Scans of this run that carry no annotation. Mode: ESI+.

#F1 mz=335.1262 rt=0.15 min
>50%: 256.9602
5-20%: 149.0204 214.9482 216.9441 274.9022 316.8921 317.0164
<5%: 128.9522 274.9696

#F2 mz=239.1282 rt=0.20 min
>50%: 105.0326 163.0722 239.1281
5-20%: 59.0506 77.0385 98.9733 123.0780 180.9745 222.1521
<5%: 80.9463 88.1125 89.0604 117.0873 119.0832 123.0445 133.0911 157.0094 169.0953 178.9612 180.8911 221.1472

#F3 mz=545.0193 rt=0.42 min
>50%: 299.0081 545.0170
20-50%: 135.0022 463.0146
5-20%: 186.9928 217.0813 268.9970 269.0354 381.0117 381.0837 433.0075
<5%: 216.9999 217.0125 246.9328 255.0223 267.0576 299.0864 299.1157 313.0191 320.9249 351.0075 402.9281 403.0051 458.9797 484.9362 484.9830 501.0204

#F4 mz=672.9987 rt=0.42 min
>50%: 344.9830 508.9913 672.9926
20-50%: 262.9780 426.9880 590.9980
5-20%: 508.9467
<5%: 268.9851 351.0193

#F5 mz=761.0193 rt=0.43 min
>50%: 761.0140
20-50%: 268.9975 433.0125 515.0045 597.0135
5-20%: 186.9946 350.9976 638.8814 678.9980 701.0105
<5%: 104.9933 292.9757 351.0339 514.9466 515.0354 596.9562 610.9796 638.8475 640.8736 678.9062 679.0296 682.8285 700.8909 700.9246 700.9750

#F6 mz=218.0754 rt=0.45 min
>50%: 104.9925
20-50%: 98.9744 136.0737 218.0767
5-20%: 140.0013 158.0123 158.9976 159.0324 183.1014
<5%: 54.9867 183.1319 188.1440 200.0203 200.0569 201.1105

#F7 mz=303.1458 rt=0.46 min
>50%: 303.1481
5-20%: 128.9520 220.9709
<5%: 59.0635 62.9845 88.1138 138.9665 159.1221 162.9703 181.0100 181.0196 182.9044 182.9790 183.0745 190.1423 196.9378 198.8968 221.0043 221.0731 226.1163 240.9758 243.1112 243.1652 262.1387 268.1891 268.2079 286.1327 286.2144

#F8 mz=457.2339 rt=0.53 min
>50%: 457.2302
20-50%: 71.0619
<5%: 69.0435 70.0494 423.2462 440.1060

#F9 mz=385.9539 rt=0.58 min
>50%: 327.0833
20-50%: 74.0964 128.9482 303.9751 305.9271 369.1085
5-20%: 59.0628 60.0830 88.1096 325.9632 367.3246 369.2300
<5%: 119.0502

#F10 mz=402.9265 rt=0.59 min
>50%: 280.9223 387.1770
20-50%: 105.0658 137.0623
5-20%: 121.0622 128.9497 214.9302 238.9075 254.9437 258.0144 267.1244 283.1121 284.8621 296.8784 298.9263 342.9433 358.9293
<5%: 212.9329 236.9199 298.9417 314.8825 385.1870

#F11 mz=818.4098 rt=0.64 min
>50%: 415.2103 432.2362
20-50%: 387.1812 818.4076
5-20%: 119.0866 404.2066
<5%: 135.0801 281.1369

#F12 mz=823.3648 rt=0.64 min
>50%: 437.1931
20-50%: 409.1615 823.3619

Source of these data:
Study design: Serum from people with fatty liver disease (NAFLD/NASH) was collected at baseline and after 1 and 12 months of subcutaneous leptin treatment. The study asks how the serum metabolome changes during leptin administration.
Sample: run type: standard; material: lipid standards; method: positive mode QTOF
Data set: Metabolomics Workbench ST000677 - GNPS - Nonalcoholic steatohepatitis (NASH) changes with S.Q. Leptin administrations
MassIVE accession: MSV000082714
